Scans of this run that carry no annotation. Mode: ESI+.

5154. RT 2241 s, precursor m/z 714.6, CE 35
peak(534.4, 18)
peak(573.5, 19)
peak(574.6, 6)
peak(696.4, 100)

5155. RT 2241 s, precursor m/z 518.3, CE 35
peak(184.1, 100)
peak(185.2, 5)
peak(500.4, 52)
peak(501.5, 12)

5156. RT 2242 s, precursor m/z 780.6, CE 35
peak(377.5, 22)
peak(425.2, 18)
peak(428.2, 37)
peak(500.4, 42)
peak(502.6, 69)
peak(503.7, 31)
peak(520.4, 100)
peak(595.3, 75)
peak(596.0, 35)
peak(596.8, 29)
peak(652.4, 25)
peak(653.4, 29)
peak(658.7, 27)
peak(660.5, 18)
peak(665.7, 37)
peak(667.6, 21)
peak(674.8, 33)
peak(763.6, 28)

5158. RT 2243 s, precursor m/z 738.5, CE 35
peak(597.4, 100)
peak(598.5, 32)

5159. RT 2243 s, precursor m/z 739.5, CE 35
peak(597.5, 100)
peak(598.5, 43)
peak(599.5, 8)

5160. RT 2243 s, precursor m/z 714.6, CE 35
peak(534.5, 17)
peak(573.5, 19)
peak(574.5, 6)
peak(696.3, 100)

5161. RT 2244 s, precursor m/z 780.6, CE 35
peak(342.3, 24)
peak(500.5, 36)
peak(501.5, 23)
peak(502.6, 51)
peak(518.3, 79)
peak(520.1, 27)
peak(541.6, 20)
peak(554.8, 30)
peak(595.4, 100)
peak(596.5, 51)
peak(597.7, 33)
peak(618.0, 43)
peak(651.3, 18)
peak(682.5, 24)
peak(709.1, 17)
peak(742.5, 22)
peak(749.1, 17)
peak(760.2, 39)

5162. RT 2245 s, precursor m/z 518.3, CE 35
peak(184.1, 100)
peak(185.2, 4)
peak(262.4, 5)
peak(500.4, 45)
peak(501.3, 10)

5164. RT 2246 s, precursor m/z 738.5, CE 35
peak(597.5, 100)
peak(598.5, 28)

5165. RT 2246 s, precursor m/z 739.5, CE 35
peak(597.5, 100)
peak(598.5, 36)
peak(599.6, 7)

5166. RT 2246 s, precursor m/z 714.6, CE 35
peak(534.5, 15)
peak(573.5, 19)
peak(574.6, 8)
peak(696.4, 100)

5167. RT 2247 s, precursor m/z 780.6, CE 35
peak(485.4, 16)
peak(500.6, 39)
peak(502.5, 57)
peak(507.6, 15)
peak(518.4, 24)
peak(519.9, 16)
peak(553.5, 100)
peak(591.5, 17)
peak(595.6, 91)
peak(597.6, 22)
peak(601.3, 24)
peak(616.3, 14)
peak(639.7, 17)
peak(653.2, 18)
peak(726.5, 30)
peak(736.0, 42)
peak(751.6, 23)
peak(760.6, 22)

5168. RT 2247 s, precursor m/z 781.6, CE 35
peak(454.5, 27)
peak(500.7, 52)
peak(502.5, 100)
peak(503.4, 61)
peak(505.6, 30)
peak(518.3, 69)
peak(521.0, 30)
peak(595.7, 98)
peak(596.4, 77)
peak(597.6, 33)
peak(601.6, 43)
peak(608.4, 25)
peak(640.8, 34)
peak(733.7, 44)
peak(736.6, 36)
peak(762.5, 66)
peak(763.8, 76)
peak(764.8, 54)

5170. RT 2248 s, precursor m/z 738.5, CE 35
peak(597.5, 100)
peak(598.5, 35)

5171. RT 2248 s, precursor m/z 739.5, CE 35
peak(597.5, 100)
peak(598.5, 40)
peak(599.5, 10)

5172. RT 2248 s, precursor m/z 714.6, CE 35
peak(534.4, 18)
peak(573.5, 21)
peak(574.5, 8)
peak(696.4, 100)

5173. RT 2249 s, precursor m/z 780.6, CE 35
peak(355.4, 16)
peak(469.9, 22)
peak(500.5, 63)
peak(501.7, 38)
peak(502.5, 100)
peak(517.5, 17)
peak(518.5, 20)
peak(519.1, 24)
peak(520.4, 43)
peak(563.6, 21)
peak(575.9, 31)
peak(595.5, 69)
peak(601.5, 45)
peak(614.0, 21)
peak(671.6, 33)
peak(698.3, 20)
peak(760.8, 31)
peak(763.1, 31)

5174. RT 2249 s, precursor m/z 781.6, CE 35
peak(317.0, 19)
peak(500.6, 46)
peak(502.4, 100)
peak(521.5, 35)
peak(522.6, 17)
peak(553.7, 85)
peak(595.2, 35)
peak(597.4, 29)
peak(598.6, 27)
peak(639.9, 25)
peak(641.1, 27)
peak(669.4, 15)
peak(670.2, 23)
peak(697.6, 29)
peak(746.5, 18)
peak(750.6, 23)
peak(763.6, 26)
peak(765.4, 18)

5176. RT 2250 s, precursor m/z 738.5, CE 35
peak(597.5, 100)
peak(598.5, 30)

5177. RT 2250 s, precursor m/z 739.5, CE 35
peak(597.5, 100)
peak(598.5, 41)
peak(599.5, 6)

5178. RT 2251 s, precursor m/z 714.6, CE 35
peak(534.5, 18)
peak(573.5, 23)
peak(574.5, 6)
peak(696.4, 100)

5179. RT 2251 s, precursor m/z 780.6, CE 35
peak(376.0, 23)
peak(378.1, 19)
peak(470.4, 18)
peak(500.4, 100)
peak(502.4, 34)
peak(518.3, 37)
peak(519.1, 46)
peak(520.0, 26)
peak(521.5, 30)
peak(593.4, 28)
peak(595.4, 70)
peak(596.4, 40)
peak(598.2, 23)
peak(618.2, 59)
peak(662.2, 33)
peak(667.6, 44)
peak(720.2, 27)
peak(760.2, 64)

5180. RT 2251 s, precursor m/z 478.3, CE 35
peak(337.4, 100)
peak(338.3, 18)

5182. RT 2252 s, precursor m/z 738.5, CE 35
peak(597.5, 100)
peak(598.5, 32)

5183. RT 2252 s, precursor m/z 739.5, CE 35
peak(597.5, 100)
peak(598.5, 41)
peak(599.5, 8)

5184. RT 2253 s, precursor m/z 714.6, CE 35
peak(534.5, 16)
peak(573.5, 21)
peak(574.5, 9)
peak(696.4, 100)

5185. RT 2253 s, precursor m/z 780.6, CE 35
peak(377.8, 22)
peak(448.1, 35)
peak(469.5, 28)
peak(483.4, 62)
peak(501.5, 100)
peak(502.3, 69)
peak(503.5, 89)
peak(518.7, 43)
peak(519.7, 67)
peak(520.5, 78)
peak(553.2, 70)
peak(595.2, 30)
peak(596.7, 40)
peak(667.7, 36)
peak(697.5, 63)
peak(744.3, 23)
peak(761.5, 36)
peak(763.6, 27)

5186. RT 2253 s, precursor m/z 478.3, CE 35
peak(337.3, 100)
peak(338.3, 17)

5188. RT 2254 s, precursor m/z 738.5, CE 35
peak(597.5, 100)
peak(598.5, 33)

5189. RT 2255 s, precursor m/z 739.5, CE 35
peak(597.5, 100)
peak(598.5, 43)
peak(599.5, 7)

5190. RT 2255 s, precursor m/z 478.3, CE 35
peak(337.4, 100)
peak(338.3, 13)

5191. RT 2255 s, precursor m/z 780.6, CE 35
peak(268.1, 20)
peak(278.4, 23)
peak(386.5, 24)
peak(500.4, 89)
peak(502.4, 46)
peak(518.5, 31)
peak(520.3, 48)
peak(554.0, 100)
peak(583.5, 20)
peak(595.5, 76)
peak(596.7, 36)
peak(597.7, 27)
peak(606.2, 20)
peak(651.2, 25)
peak(698.7, 27)
peak(728.7, 19)
peak(745.4, 20)
peak(760.7, 31)

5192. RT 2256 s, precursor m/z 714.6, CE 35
peak(534.4, 16)
peak(573.5, 21)
peak(574.5, 7)
peak(696.3, 100)

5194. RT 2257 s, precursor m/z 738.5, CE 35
peak(597.5, 100)
peak(598.5, 37)

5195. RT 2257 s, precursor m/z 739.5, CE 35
peak(597.5, 100)
peak(598.5, 40)
peak(599.5, 6)

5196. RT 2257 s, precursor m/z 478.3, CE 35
peak(337.4, 100)
peak(338.3, 13)

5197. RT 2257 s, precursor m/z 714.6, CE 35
peak(534.4, 17)
peak(573.4, 24)
peak(574.4, 8)
peak(696.4, 100)

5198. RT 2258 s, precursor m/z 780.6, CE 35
peak(282.0, 34)
peak(310.1, 27)
peak(470.5, 28)
peak(500.3, 96)
peak(501.8, 100)
peak(502.5, 61)
peak(520.6, 29)
peak(538.5, 33)
peak(553.7, 29)
peak(595.6, 34)
peak(596.5, 30)
peak(597.5, 36)
peak(714.2, 39)
peak(720.4, 26)
peak(728.8, 27)
peak(750.5, 33)
peak(760.4, 58)
peak(762.2, 61)

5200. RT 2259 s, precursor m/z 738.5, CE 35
peak(597.5, 100)
peak(598.5, 33)

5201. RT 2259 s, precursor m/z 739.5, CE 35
peak(597.5, 100)
peak(598.5, 35)
peak(599.4, 6)

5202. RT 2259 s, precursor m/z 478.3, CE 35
peak(337.3, 100)
peak(338.4, 14)

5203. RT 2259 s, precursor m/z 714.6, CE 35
peak(534.4, 16)
peak(573.5, 23)
peak(574.5, 7)
peak(696.3, 100)

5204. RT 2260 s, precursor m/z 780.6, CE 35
peak(265.0, 25)
peak(317.0, 15)
peak(362.3, 14)
peak(369.4, 14)
peak(455.4, 31)
peak(502.5, 38)
peak(507.2, 20)
peak(518.4, 29)
peak(541.7, 19)
peak(595.6, 100)
peak(596.3, 24)
peak(664.6, 21)
peak(669.6, 22)
peak(693.5, 20)
peak(719.3, 27)
peak(739.3, 28)
peak(743.7, 32)
peak(745.4, 22)

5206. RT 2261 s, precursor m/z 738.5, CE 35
peak(597.5, 100)
peak(598.5, 31)

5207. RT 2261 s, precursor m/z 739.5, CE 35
peak(597.4, 100)
peak(598.5, 42)
peak(599.5, 8)

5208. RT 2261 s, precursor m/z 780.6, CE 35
peak(257.3, 16)
peak(317.2, 11)
peak(498.9, 12)
peak(500.3, 100)
peak(501.6, 12)
peak(502.5, 15)
peak(505.5, 12)
peak(509.1, 10)
peak(520.3, 32)
peak(536.5, 17)
peak(559.2, 18)
peak(595.4, 21)
peak(596.7, 13)
peak(597.9, 33)
peak(704.6, 28)
peak(745.5, 12)
peak(748.1, 24)
peak(757.3, 11)

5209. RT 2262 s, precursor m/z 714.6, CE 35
peak(534.5, 16)
peak(573.5, 26)
peak(574.5, 9)
peak(696.4, 100)

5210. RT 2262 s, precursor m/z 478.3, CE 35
peak(337.4, 100)
peak(338.4, 13)

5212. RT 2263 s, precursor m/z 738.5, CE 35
peak(597.4, 100)
peak(598.5, 37)

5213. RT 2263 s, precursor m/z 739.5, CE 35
peak(597.5, 100)
peak(598.5, 41)
peak(599.6, 7)

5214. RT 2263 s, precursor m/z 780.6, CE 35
peak(459.3, 32)
peak(475.2, 53)
peak(500.1, 44)
peak(501.4, 26)
peak(502.3, 71)
peak(503.6, 99)
peak(518.3, 40)
peak(520.4, 53)
peak(595.4, 62)
peak(597.5, 31)
peak(601.5, 96)
peak(611.1, 26)
peak(617.6, 51)
peak(690.5, 28)
peak(707.5, 58)
peak(761.2, 28)
peak(762.2, 39)
peak(763.7, 100)

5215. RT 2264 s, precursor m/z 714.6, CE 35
peak(534.5, 16)
peak(573.5, 25)
peak(574.6, 9)
peak(696.4, 100)

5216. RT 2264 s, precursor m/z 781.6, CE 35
peak(378.9, 51)
peak(389.2, 31)
peak(417.5, 26)
peak(500.5, 76)
peak(502.5, 100)
peak(519.5, 57)
peak(520.5, 94)
peak(523.5, 33)
peak(531.5, 24)
peak(542.7, 27)
peak(595.2, 84)
peak(596.4, 60)
peak(651.7, 48)
peak(668.8, 41)
peak(689.4, 33)
peak(702.4, 33)
peak(736.9, 24)
peak(763.6, 84)

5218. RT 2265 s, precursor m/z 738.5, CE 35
peak(597.4, 100)
peak(598.5, 33)

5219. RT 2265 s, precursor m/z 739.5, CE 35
peak(597.5, 100)
peak(598.5, 43)
peak(599.6, 6)

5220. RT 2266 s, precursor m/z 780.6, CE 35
peak(299.4, 25)
peak(375.5, 23)
peak(377.8, 35)
peak(427.5, 20)
peak(453.1, 23)
peak(500.4, 67)
peak(501.4, 25)
peak(502.7, 43)
peak(518.3, 100)
peak(520.6, 62)
peak(601.5, 46)
peak(650.5, 19)
peak(666.6, 52)
peak(735.6, 25)
peak(760.2, 32)
peak(761.6, 19)
peak(762.6, 22)
peak(763.7, 57)

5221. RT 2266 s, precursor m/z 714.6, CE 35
peak(534.5, 16)
peak(573.5, 23)
peak(574.5, 9)
peak(696.4, 100)

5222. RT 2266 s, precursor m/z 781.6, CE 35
peak(453.5, 36)
peak(467.6, 20)
peak(499.0, 18)
peak(502.5, 86)
peak(504.5, 18)
peak(520.3, 35)
peak(553.6, 100)
peak(583.7, 55)
peak(590.5, 22)
peak(595.6, 95)
peak(596.7, 38)
peak(601.8, 31)
peak(614.9, 54)
peak(743.9, 18)
peak(744.6, 27)
peak(745.3, 43)
peak(751.6, 19)
peak(759.1, 35)

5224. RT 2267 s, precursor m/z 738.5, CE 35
peak(597.5, 100)
peak(598.5, 36)

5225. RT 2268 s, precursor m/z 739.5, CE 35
peak(597.5, 100)
peak(598.5, 38)
peak(599.5, 6)

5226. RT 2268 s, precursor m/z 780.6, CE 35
peak(376.1, 37)
peak(377.9, 26)
peak(501.6, 84)
peak(502.4, 94)
peak(518.6, 47)
peak(520.3, 52)
peak(550.4, 23)
peak(553.5, 50)
peak(589.1, 33)
peak(595.5, 100)
peak(601.6, 60)
peak(638.6, 28)
peak(660.0, 26)
peak(668.4, 43)
peak(720.5, 34)
peak(731.9, 28)
peak(736.8, 28)
peak(743.9, 43)

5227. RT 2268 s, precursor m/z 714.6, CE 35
peak(534.5, 15)
peak(573.5, 30)
peak(574.5, 9)
peak(696.4, 100)

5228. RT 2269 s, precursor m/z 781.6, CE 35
peak(231.1, 10)
peak(355.4, 24)
peak(425.5, 9)
peak(444.5, 10)
peak(500.7, 43)
peak(502.5, 18)
peak(503.5, 33)
peak(518.4, 64)
peak(579.6, 15)
peak(595.4, 100)
peak(596.5, 34)
peak(599.5, 11)
peak(601.5, 30)
peak(633.9, 10)
peak(671.0, 8)
peak(697.6, 9)
peak(761.6, 17)
peak(763.6, 22)

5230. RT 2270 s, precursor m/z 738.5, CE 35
peak(597.5, 100)
peak(598.6, 34)

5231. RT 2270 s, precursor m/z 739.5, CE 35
peak(597.5, 100)
peak(598.5, 42)
peak(599.6, 6)

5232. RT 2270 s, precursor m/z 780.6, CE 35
peak(445.5, 21)
peak(469.2, 17)
peak(500.4, 81)
peak(502.5, 34)
peak(503.5, 25)
peak(553.2, 100)
peak(595.5, 83)
peak(596.6, 33)
peak(597.5, 17)
peak(601.5, 43)
peak(622.2, 17)
peak(640.7, 18)
peak(697.4, 30)
peak(701.3, 21)
peak(733.6, 50)
peak(745.3, 40)
peak(750.3, 34)
peak(761.8, 44)

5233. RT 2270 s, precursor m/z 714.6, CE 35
peak(534.5, 16)
peak(573.4, 27)
peak(574.5, 8)
peak(696.4, 100)

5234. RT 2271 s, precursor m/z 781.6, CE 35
peak(239.2, 22)
peak(310.2, 21)
peak(338.2, 32)
peak(441.2, 38)
peak(454.5, 18)
peak(455.2, 19)
peak(500.5, 57)
peak(502.5, 100)
peak(519.8, 42)
peak(553.9, 22)
peak(595.5, 53)
peak(601.7, 61)
peak(633.5, 16)
peak(680.6, 17)
peak(720.4, 21)
peak(726.3, 17)
peak(736.4, 20)
peak(746.4, 19)

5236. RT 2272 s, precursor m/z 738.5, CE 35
peak(597.5, 100)
peak(598.6, 30)

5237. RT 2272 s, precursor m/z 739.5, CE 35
peak(597.5, 100)
peak(598.5, 42)
peak(599.5, 8)

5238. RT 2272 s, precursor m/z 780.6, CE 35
peak(245.1, 27)
peak(317.3, 13)
peak(323.4, 15)
peak(379.0, 25)
peak(500.4, 30)
peak(501.8, 14)
peak(502.6, 57)
peak(518.1, 42)
peak(520.6, 73)
peak(521.4, 19)
peak(553.7, 45)
peak(582.5, 16)
peak(595.5, 100)
peak(601.4, 19)
peak(708.3, 29)
peak(746.4, 20)
peak(761.7, 43)
peak(763.1, 53)

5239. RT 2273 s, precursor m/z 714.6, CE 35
peak(534.4, 17)
peak(573.5, 25)
peak(574.5, 9)
peak(696.4, 100)

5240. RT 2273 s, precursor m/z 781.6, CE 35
peak(317.4, 14)
peak(331.5, 17)
peak(396.4, 14)
peak(500.4, 78)
peak(501.4, 14)
peak(502.4, 85)
peak(504.1, 61)
peak(518.5, 29)
peak(553.9, 47)
peak(570.3, 15)
peak(595.5, 100)
peak(596.5, 21)
peak(601.6, 46)
peak(609.4, 15)
peak(651.6, 28)
peak(663.4, 18)
peak(670.6, 21)
peak(673.0, 16)

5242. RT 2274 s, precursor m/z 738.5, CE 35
peak(597.4, 100)
peak(598.5, 34)

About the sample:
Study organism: Glycine max
Mass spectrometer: LTQ-FT (Thermo Fisher Scientific)
Run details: organism: Glycine max; tissue: green seed; cultivar: Tanbakuro
Data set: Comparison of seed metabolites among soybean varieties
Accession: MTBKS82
